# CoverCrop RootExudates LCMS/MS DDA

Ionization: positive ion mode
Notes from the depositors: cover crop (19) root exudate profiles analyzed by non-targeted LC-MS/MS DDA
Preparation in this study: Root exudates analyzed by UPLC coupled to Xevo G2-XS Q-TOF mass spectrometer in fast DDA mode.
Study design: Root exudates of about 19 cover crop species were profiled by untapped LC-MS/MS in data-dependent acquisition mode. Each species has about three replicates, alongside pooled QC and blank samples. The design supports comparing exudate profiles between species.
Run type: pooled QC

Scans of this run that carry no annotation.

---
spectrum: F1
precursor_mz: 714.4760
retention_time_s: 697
mz: [145.0985, 173.1670, 175.1093, 208.1195, 369.1945, 382.2420, 461.2721, 505.3428, 562.3013, 581.4263, 605.2988, 617.5583, 639.4551, 646.9620, 669.3312, 670.2517, 686.9612, 712.4131]
I: [56, 100, 52, 56, 54, 69, 50, 88, 67, 50, 54, 50, 71, 54, 60, 58, 88, 52]

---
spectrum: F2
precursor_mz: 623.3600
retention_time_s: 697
mz: [117.0934, 133.0866, 264.0977, 306.2808, 312.9537, 318.1985, 353.1247, 374.6723, 383.2601, 413.2562, 477.3164, 498.2662, 564.2661, 577.4578, 583.1211, 584.2356, 588.4005, 623.3593]
I: [9, 10, 8, 10, 8, 9, 13, 16, 10, 8, 15, 9, 15, 13, 14, 12, 12, 100]

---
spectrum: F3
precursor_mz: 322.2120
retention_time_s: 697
mz: [70.0748, 83.0855, 93.0732, 116.0634, 134.0931, 134.1016, 149.0558, 163.0991, 178.9980, 189.0922, 208.9435, 211.1356, 211.1431, 224.1275, 239.1725, 282.2179, 282.2300, 322.2127]
I: [24, 17, 12, 12, 35, 13, 25, 13, 13, 13, 33, 19, 27, 13, 15, 98, 100, 29]

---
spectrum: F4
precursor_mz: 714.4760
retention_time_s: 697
mz: [161.1041, 181.0447, 318.8012, 326.3029, 373.1886, 376.3245, 409.2686, 439.1405, 439.3145, 486.2570, 538.2120, 571.0280, 573.4680, 573.5154, 579.2578, 673.3732, 680.9371, 714.4684]
I: [11, 13, 11, 10, 13, 9, 41, 9, 9, 12, 9, 11, 10, 10, 9, 15, 9, 100]

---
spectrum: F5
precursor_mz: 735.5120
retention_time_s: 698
mz: [159.0307, 267.1317, 275.0560, 275.1465, 306.1777, 367.3414, 383.1394, 409.1725, 409.1959, 554.2676, 564.4285, 640.3294, 661.4272, 662.2317, 673.4951, 692.9225, 703.3577, 735.5219]
I: [2, 3, 3, 2, 2, 4, 3, 2, 2, 2, 2, 2, 2, 2, 2, 3, 2, 100]

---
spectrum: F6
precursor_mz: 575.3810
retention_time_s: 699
mz: [118.0980, 242.8345, 255.1144, 263.2368, 279.1181, 282.2777, 341.1969, 401.2741, 407.2405, 425.2471, 441.8365, 493.8141, 495.1599, 512.8372, 525.3625, 535.2871, 557.3102, 560.8384]
I: [73, 40, 52, 42, 48, 45, 42, 40, 78, 42, 100, 85, 92, 53, 40, 82, 67, 42]

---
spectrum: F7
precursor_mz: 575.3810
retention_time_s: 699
mz: [99.0418, 121.0751, 189.0544, 210.9851, 232.1390, 251.1669, 265.1847, 273.1819, 282.2761, 366.2957, 377.2009, 379.1512, 451.3127, 492.9296, 531.3455, 552.8797, 556.9473, 562.6774]
I: [21, 25, 25, 22, 26, 40, 43, 39, 22, 28, 23, 28, 100, 21, 33, 34, 38, 21]

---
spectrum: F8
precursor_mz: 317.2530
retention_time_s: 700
mz: [77.0396, 79.0548, 91.0529, 92.0561, 95.0852, 107.0849, 107.0941, 109.1020, 131.0920, 135.1114, 149.1398, 195.1279, 205.1109, 208.1138, 220.1075, 245.1133, 261.1450, 275.1815]
I: [35, 51, 56, 51, 75, 94, 100, 49, 43, 34, 34, 64, 56, 32, 34, 55, 43, 32]

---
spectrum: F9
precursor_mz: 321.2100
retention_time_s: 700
mz: [93.9771, 96.0739, 113.0426, 118.0659, 139.1059, 147.1282, 175.9172, 178.1691, 191.0620, 226.1608, 239.0968, 266.0146, 279.1915, 279.2187, 280.0945, 281.0508, 281.2361, 304.1968]
I: [45, 45, 60, 53, 45, 55, 65, 90, 50, 45, 90, 58, 58, 47, 47, 100, 47, 95]

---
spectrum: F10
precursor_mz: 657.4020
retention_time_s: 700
mz: [99.0831, 133.0818, 218.1609, 222.1063, 238.2262, 405.2964, 485.3640, 490.2491, 521.2854, 598.3866, 616.3472, 622.2290, 623.4244, 624.3138, 624.3424, 636.4596, 648.1775, 657.4093]
I: [4, 7, 4, 5, 5, 10, 4, 5, 4, 6, 4, 6, 7, 4, 5, 5, 4, 100]

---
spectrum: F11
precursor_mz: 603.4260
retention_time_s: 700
mz: [135.1124, 179.1533, 291.2531, 313.1134, 381.2522, 392.4288, 402.0919, 424.9290, 479.2133, 505.3489, 510.8806, 511.3900, 519.3049, 522.9511, 544.4892, 545.3145, 556.3585, 559.3658]
I: [45, 88, 76, 51, 47, 51, 69, 65, 47, 73, 100, 55, 45, 45, 49, 49, 73, 53]

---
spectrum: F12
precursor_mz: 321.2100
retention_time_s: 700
mz: [69.0690, 77.0288, 94.0707, 111.0432, 135.1227, 149.1014, 165.1259, 191.1794, 195.1039, 196.0977, 196.1166, 207.1238, 225.1579, 240.2218, 265.0244, 278.1797, 291.6900, 305.2647]
I: [53, 56, 100, 42, 58, 42, 44, 49, 62, 56, 84, 44, 58, 47, 42, 44, 47, 44]

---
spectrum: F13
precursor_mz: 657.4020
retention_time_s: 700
mz: [172.0616, 211.1905, 248.1652, 301.1424, 323.1567, 354.1854, 385.0259, 389.2140, 442.2871, 465.9605, 499.0145, 569.4030, 572.3409, 578.2000, 617.3516, 620.9084, 636.0687, 657.4115]
I: [2, 3, 3, 2, 2, 3, 2, 2, 3, 4, 8, 3, 3, 3, 4, 2, 4, 100]

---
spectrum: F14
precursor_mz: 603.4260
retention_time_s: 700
mz: [138.1393, 201.0809, 211.1225, 242.9285, 263.2396, 276.1638, 292.1649, 311.1496, 332.2251, 421.1030, 428.1860, 432.2288, 442.2515, 445.1948, 496.3615, 506.4551, 518.1682, 581.2330]
I: [41, 46, 41, 59, 41, 39, 100, 43, 37, 48, 39, 44, 41, 59, 61, 44, 41, 39]

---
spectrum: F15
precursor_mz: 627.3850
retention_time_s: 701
mz: [133.0932, 159.1046, 266.1024, 289.1639, 297.8300, 309.2308, 327.8455, 330.1630, 354.2874, 369.3125, 415.2511, 423.3087, 471.1718, 487.3607, 578.8807, 579.8400, 591.4743, 627.3760]
I: [25, 15, 17, 16, 21, 21, 16, 17, 18, 20, 68, 25, 19, 19, 17, 19, 16, 100]

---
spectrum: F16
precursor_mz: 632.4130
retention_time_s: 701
mz: [89.0632, 135.1190, 166.0941, 186.1139, 195.0105, 203.1704, 293.2004, 301.0751, 399.0387, 451.3492, 469.3517, 470.3288, 470.3618, 526.3245, 573.3917, 589.4476, 598.8904, 632.4218]
I: [17, 19, 18, 14, 15, 37, 21, 20, 18, 17, 26, 31, 28, 21, 17, 16, 23, 100]

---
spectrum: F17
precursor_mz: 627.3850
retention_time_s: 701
mz: [89.0609, 112.1230, 133.0835, 145.1027, 174.0732, 334.9624, 349.1977, 406.9422, 415.2535, 415.2639, 487.3585, 570.0629, 583.1332, 586.3796, 587.3473, 597.9780, 611.4052, 627.3807]
I: [32, 29, 21, 19, 23, 20, 19, 21, 25, 41, 57, 21, 23, 26, 29, 21, 44, 100]

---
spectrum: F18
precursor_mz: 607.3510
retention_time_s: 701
mz: [117.0942, 169.0095, 219.0340, 238.8546, 260.9467, 278.0729, 283.2744, 316.2651, 319.0688, 344.1835, 371.2785, 373.0911, 467.3810, 476.2770, 545.3892, 571.5229, 580.3367, 593.0203]
I: [43, 82, 100, 52, 38, 39, 48, 44, 39, 34, 41, 41, 97, 43, 44, 39, 46, 44]

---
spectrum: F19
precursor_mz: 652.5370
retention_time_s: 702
mz: [59.0489, 115.0806, 115.0899, 149.1374, 275.1157, 317.2177, 351.3090, 352.3091, 378.3245, 395.3385, 397.3340, 398.3224, 427.2053, 449.2381, 569.4617, 593.2952, 593.3576, 634.3362]
I: [33, 71, 30, 30, 34, 62, 32, 84, 30, 34, 33, 84, 34, 62, 32, 38, 100, 62]

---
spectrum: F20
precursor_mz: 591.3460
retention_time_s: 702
mz: [89.0615, 151.1450, 175.0818, 179.0667, 252.1712, 252.8925, 366.2063, 422.6852, 431.7935, 433.3257, 486.1501, 495.2972, 506.2952, 531.3294, 555.8600, 574.3099, 574.6012, 582.3402]
I: [56, 61, 100, 59, 100, 56, 63, 59, 73, 51, 56, 51, 51, 76, 61, 61, 81, 56]

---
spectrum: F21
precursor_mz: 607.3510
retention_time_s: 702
mz: [59.0508, 89.0575, 100.1150, 208.0786, 283.2664, 289.1598, 291.0314, 305.1661, 385.4678, 387.2591, 406.0763, 418.5048, 542.6975, 562.2794, 563.3766, 571.3981, 589.8855, 597.8770]
I: [79, 69, 72, 69, 93, 72, 100, 76, 76, 76, 86, 93, 72, 97, 79, 79, 72, 86]

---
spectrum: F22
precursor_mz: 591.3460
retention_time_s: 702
mz: [162.0249, 169.1264, 188.9495, 231.0849, 238.9667, 279.1213, 282.2847, 377.2578, 401.3004, 438.2296, 460.3737, 479.9909, 504.2996, 509.1950, 531.3231, 555.3680, 573.4884, 591.3437]
I: [38, 31, 39, 26, 24, 26, 24, 26, 24, 49, 30, 51, 31, 35, 25, 54, 30, 100]

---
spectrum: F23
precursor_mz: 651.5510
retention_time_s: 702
mz: [70.0662, 115.0871, 115.0985, 189.1724, 352.3168, 369.3078, 369.3195, 377.3156, 377.3365, 378.3036, 378.3179, 395.3315, 396.3295, 585.3580, 633.5457, 633.5645, 633.5836, 651.5518]
I: [13, 37, 8, 9, 8, 7, 10, 100, 19, 9, 17, 48, 19, 11, 8, 16, 12, 48]

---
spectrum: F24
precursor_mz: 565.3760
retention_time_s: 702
mz: [81.0346, 117.0977, 240.1599, 298.1658, 312.3205, 401.2330, 411.3440, 441.7952, 441.8108, 442.7990, 443.8177, 448.0878, 461.2460, 479.3066, 483.2900, 507.5894, 524.2311, 530.4023]
I: [85, 100, 40, 64, 43, 35, 46, 75, 46, 63, 61, 69, 35, 38, 35, 38, 64, 35]

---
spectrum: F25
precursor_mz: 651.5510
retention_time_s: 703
mz: [115.0870, 116.0878, 139.0956, 141.0705, 159.0796, 263.2366, 352.3008, 359.3115, 371.3253, 377.3182, 378.3172, 378.3290, 395.3268, 396.3389, 584.7516, 592.3435, 633.5449, 651.5486]
I: [62, 17, 13, 25, 29, 15, 23, 15, 16, 100, 29, 15, 67, 13, 18, 20, 17, 81]

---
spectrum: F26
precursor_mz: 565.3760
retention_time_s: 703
mz: [200.8712, 227.1290, 248.1388, 273.1369, 284.2605, 300.7073, 371.2778, 380.2482, 420.3287, 427.2202, 441.7850, 441.8137, 442.8221, 443.8000, 479.3468, 505.4262, 520.3851, 525.2874]
I: [36, 26, 59, 41, 25, 39, 34, 26, 28, 38, 44, 100, 49, 26, 77, 29, 40, 32]

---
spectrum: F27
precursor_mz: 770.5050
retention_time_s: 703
mz: [208.1273, 351.0193, 359.2319, 392.8334, 405.3096, 439.2361, 458.2109, 531.3686, 571.1724, 587.7391, 643.2811, 671.3935, 701.4763, 724.6049, 726.9673, 732.9990, 738.3875, 770.5118]
I: [2, 4, 2, 2, 3, 2, 2, 3, 2, 3, 2, 2, 3, 3, 2, 3, 2, 100]

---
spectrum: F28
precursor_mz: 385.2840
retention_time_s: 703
mz: [81.0682, 81.0761, 95.0876, 107.0870, 121.1049, 123.1220, 135.1154, 135.1245, 137.0975, 163.1531, 181.1282, 220.0021, 247.2409, 248.2447, 288.2748, 312.1856, 315.0887, 344.2865]
I: [69, 52, 99, 86, 46, 80, 66, 61, 48, 93, 42, 51, 100, 75, 55, 54, 47, 42]

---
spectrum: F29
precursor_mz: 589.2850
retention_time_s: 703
mz: [163.1041, 189.0493, 230.1423, 254.7120, 310.2036, 313.2906, 335.2539, 400.9790, 435.3418, 439.2617, 492.8406, 504.3173, 546.3962, 554.8741, 571.4083, 572.3695, 573.8738, 579.0048]
I: [57, 55, 65, 47, 45, 49, 51, 49, 59, 100, 65, 45, 53, 47, 98, 55, 78, 65]

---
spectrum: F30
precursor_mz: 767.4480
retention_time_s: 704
mz: [182.0473, 209.0502, 221.1763, 242.1054, 250.1828, 316.1977, 441.2956, 443.1739, 537.4072, 545.2931, 553.1868, 595.4832, 623.2688, 633.4774, 684.3364, 709.4587, 723.3766, 750.8640]
I: [59, 51, 51, 59, 63, 54, 100, 51, 95, 68, 100, 68, 54, 61, 56, 59, 56, 61]
